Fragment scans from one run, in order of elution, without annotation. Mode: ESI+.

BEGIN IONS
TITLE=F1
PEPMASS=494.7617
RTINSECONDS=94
183.0372 5
228.9906 6
229.0046 47
380.1165 12
435.1703 67
436.1755 48
477.2169 64
478.2189 100
END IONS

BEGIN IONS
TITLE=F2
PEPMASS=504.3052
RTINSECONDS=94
59.0670 1
83.0856 1
88.1138 2
89.0630 1
93.0684 1
95.0855 1
155.0130 1
251.1102 1
252.1069 2
298.0523 1
332.2886 6
363.2860 26
377.1874 2
444.0063 3
444.2665 1
445.2611 2
445.2889 7
468.4059 1
486.2990 10
487.1981 2
487.3336 1
504.3113 100
END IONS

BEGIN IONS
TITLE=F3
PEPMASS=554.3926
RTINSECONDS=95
104.1075 3
184.0734 13
478.3292 8
496.3394 100
554.3929 13
END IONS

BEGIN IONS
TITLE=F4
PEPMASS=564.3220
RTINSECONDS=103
88.1129 31
119.0849 1
133.0655 2
229.0009 2
279.1232 1
339.2552 4
340.2564 7
379.1129 1
413.1868 3
413.2057 2
435.1731 5
465.2118 2
477.2165 5
501.2866 1
529.4028 1
547.2064 1
547.2721 8
547.3143 2
547.4442 1
562.5277 1
564.3179 100
END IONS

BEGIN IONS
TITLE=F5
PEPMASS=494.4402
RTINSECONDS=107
86.0996 2
88.1134 35
125.0021 2
163.0142 3
183.0470 2
184.0747 3
229.0051 4
283.1611 2
339.2958 2
434.2531 3
434.2855 5
435.1790 13
435.2739 8
438.1742 7
441.3259 1
441.3550 4
459.3402 2
459.3574 2
477.2049 11
477.2318 2
477.3080 3
477.3686 3
477.4138 1
494.4428 100
END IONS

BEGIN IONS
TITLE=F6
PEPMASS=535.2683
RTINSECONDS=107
59.0638 24
104.1119 1
119.0869 2
120.0901 2
183.0418 1
235.1484 1
255.1424 2
255.1600 3
279.2287 1
414.9590 1
422.2200 1
435.1672 3
475.1913 1
475.2830 1
476.2881 1
477.1810 2
477.2025 1
491.2232 1
499.3806 1
504.3521 1
518.2030 1
518.2632 14
518.3724 1
518.3974 1
535.2707 100
END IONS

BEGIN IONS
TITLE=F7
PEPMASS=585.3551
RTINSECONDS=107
59.0623 12
113.0954 5
133.1062 1
171.1520 13
251.2000 3
252.2076 2
299.1343 4
343.1967 9
361.2098 2
361.2300 6
361.2552 2
372.2283 1
392.3622 2
473.2579 2
473.2750 3
498.2789 2
498.3120 3
502.2502 1
525.2794 2
529.0952 3
532.4488 3
550.4564 15
568.4341 1
568.4732 8
585.3568 100
END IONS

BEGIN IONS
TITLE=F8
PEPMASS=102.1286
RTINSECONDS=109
58.0677 1
60.0482 61
60.0846 30
74.0980 2
102.1294 100
END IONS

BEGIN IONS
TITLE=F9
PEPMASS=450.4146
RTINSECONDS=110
59.0637 8
84.0830 4
88.1130 99
119.0819 3
239.1425 2
244.9968 3
377.0941 6
433.1570 57
433.3517 3
450.4114 100
END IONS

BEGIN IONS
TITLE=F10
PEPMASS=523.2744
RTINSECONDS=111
59.0629 27
86.0981 3
104.1072 18
105.1108 4
124.9984 4
184.0726 71
185.0766 17
258.1120 3
505.3443 42
505.4228 3
521.6933 3
523.2678 100
END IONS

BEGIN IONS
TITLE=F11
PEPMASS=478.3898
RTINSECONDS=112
88.0771 3
88.1133 100
165.0311 6
215.1429 4
229.0062 10
251.1793 13
337.2782 5
355.0746 7
395.2296 7
436.1810 4
461.1810 4
461.2061 8
461.2417 4
461.3690 8
END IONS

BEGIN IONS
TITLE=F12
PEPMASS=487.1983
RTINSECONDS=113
59.0637 1
88.1139 3
89.1200 1
219.0558 11
263.1563 1
275.1419 1
303.1500 1
353.1327 8
470.2546 1
487.2005 100
END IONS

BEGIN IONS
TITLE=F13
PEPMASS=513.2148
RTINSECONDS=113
184.0721 2
186.0760 2
457.1516 100
495.3506 3
513.2116 39
END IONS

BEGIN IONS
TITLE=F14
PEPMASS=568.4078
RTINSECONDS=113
104.1083 3
184.0734 10
492.3448 6
510.3550 100
568.4059 15
END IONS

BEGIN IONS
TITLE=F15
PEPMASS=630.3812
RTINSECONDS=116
100.1136 4
119.0869 7
133.0659 2
140.0682 1
177.0888 1
199.1119 1
203.0078 1
235.1534 1
253.1682 1
262.0817 1
263.1293 3
279.1259 1
279.2332 1
307.1172 2
397.2007 4
411.1839 2
473.2635 3
479.2432 1
514.2570 1
527.2068 7
531.2729 26
532.3370 16
545.3395 1
548.3149 3
613.3149 3
613.4464 1
613.5352 1
630.3761 100
END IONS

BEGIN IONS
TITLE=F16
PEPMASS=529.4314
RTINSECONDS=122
89.0614 17
90.0644 10
91.0628 7
104.1081 7
133.0854 28
134.0897 14
135.0929 10
177.1140 17
178.1159 5
179.1165 5
267.1260 8
285.1802 15
286.1918 6
327.2065 12
328.2052 59
329.2088 100
330.2113 86
456.1240 11
459.1428 11
469.1740 9
470.2656 13
473.1025 27
492.3408 12
493.3152 12
511.2012 10
512.1870 26
512.2112 6
512.4056 59
END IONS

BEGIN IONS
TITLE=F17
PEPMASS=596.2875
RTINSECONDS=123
88.1136 30
406.3680 1
477.1174 1
536.2451 1
536.2809 1
540.1063 1
542.4726 1
543.4437 1
560.4800 2
561.4857 1
578.4861 3
579.1709 2
594.4124 1
596.2898 100
END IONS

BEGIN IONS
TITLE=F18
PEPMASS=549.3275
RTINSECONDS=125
119.0857 40
120.0887 16
133.0645 9
134.0672 4
236.1505 2
263.1273 10
264.1308 9
307.1174 4
308.1194 4
321.0285 2
377.0914 7
397.1995 6
398.2032 15
411.1796 3
412.1827 8
433.1518 4
489.2148 8
531.2729 3
532.2759 100
END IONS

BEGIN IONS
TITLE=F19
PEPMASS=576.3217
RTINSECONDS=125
88.1131 58
119.0860 8
133.0637 2
263.1278 3
397.1996 4
411.1796 2
531.2745 23
574.4871 2
576.3212 100
END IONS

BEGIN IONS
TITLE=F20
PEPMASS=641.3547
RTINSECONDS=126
100.1098 2
110.0772 2
111.0926 61
119.0841 4
153.1352 2
443.3322 3
581.3270 2
581.3610 7
641.3574 100
END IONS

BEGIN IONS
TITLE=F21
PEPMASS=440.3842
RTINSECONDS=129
88.1143 2
89.0620 9
90.0648 5
133.0865 12
134.0892 7
135.0905 6
178.1175 3
179.1189 3
239.1497 24
240.1516 45
241.1547 45
279.2148 19
339.2602 10
355.2578 2
355.2817 3
363.1469 8
377.3468 4
380.1721 8
380.1963 2
380.2978 6
387.3228 5
387.3455 3
405.3280 5
405.3553 2
422.3558 3
423.2416 3
423.3607 56
440.3861 100
END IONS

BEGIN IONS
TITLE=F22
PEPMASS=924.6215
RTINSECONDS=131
195.1223 28
377.3254 67
394.3508 100
531.2723 3
864.5863 4
924.6115 21
END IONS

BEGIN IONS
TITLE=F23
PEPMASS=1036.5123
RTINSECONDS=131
119.0859 4
397.2006 6
411.1809 2
531.2706 100
548.2988 38
1036.5112 48
END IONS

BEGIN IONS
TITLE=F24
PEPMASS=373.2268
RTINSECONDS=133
121.1006 5
133.0576 4
134.0697 5
153.0887 5
163.1509 11
164.1562 5
246.2259 16
263.2482 5
264.2407 16
264.2572 5
271.9482 5
290.1186 9
295.1967 100
302.2842 6
315.1748 15
320.2958 33
332.1755 15
332.2667 25
338.2708 11
338.2914 8
338.3136 13
355.2196 20
355.2416 6
355.2553 4
356.1133 12
356.1790 4
356.2922 6
356.3261 14
END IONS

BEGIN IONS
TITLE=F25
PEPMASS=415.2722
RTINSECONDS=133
119.0854 4
295.1950 100
313.2055 2
355.2141 14
355.2505 6
END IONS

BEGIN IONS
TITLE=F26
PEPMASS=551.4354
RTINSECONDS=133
119.0862 9
120.0884 5
135.0810 2
237.1645 4
238.1636 3
295.1948 100
310.1418 3
313.2090 2
414.1934 3
534.2885 43
551.4340 71
END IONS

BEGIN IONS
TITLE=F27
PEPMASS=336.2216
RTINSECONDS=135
149.0281 2
150.0272 8
253.1222 2
295.1973 100
295.2265 2
319.2866 10
END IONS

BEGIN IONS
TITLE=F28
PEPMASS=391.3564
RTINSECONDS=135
57.0723 3
59.0625 6
71.0875 3
113.1325 3
149.0233 100
167.0340 13
279.1598 8
391.3513 18
END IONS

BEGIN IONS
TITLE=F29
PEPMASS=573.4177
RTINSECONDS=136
88.1140 1
295.2884 1
317.1780 1
317.1909 3
453.1815 12
487.2961 1
513.1344 1
513.1728 1
513.2427 2
513.3179 1
513.3362 2
514.2844 2
532.1760 2
554.3358 1
555.4308 2
555.4498 1
555.4589 1
573.4171 100
END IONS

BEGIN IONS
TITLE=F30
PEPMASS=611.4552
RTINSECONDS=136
184.0735 10
279.2374 2
280.2356 2
295.1945 20
506.3591 6
524.3699 100
551.4337 21
558.4651 3
576.4694 12
594.4822 9
611.4594 21
END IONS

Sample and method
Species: Homo sapiens
Run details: method: reversed-phase LC-MS, positive mode, QTOF; material: plasma; treatment: rest; clinical group: scleroderma, low risk of PAH
Project: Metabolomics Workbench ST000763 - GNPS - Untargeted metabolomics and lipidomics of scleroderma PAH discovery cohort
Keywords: Metabolomics Workbench, ST000763, MS analysis
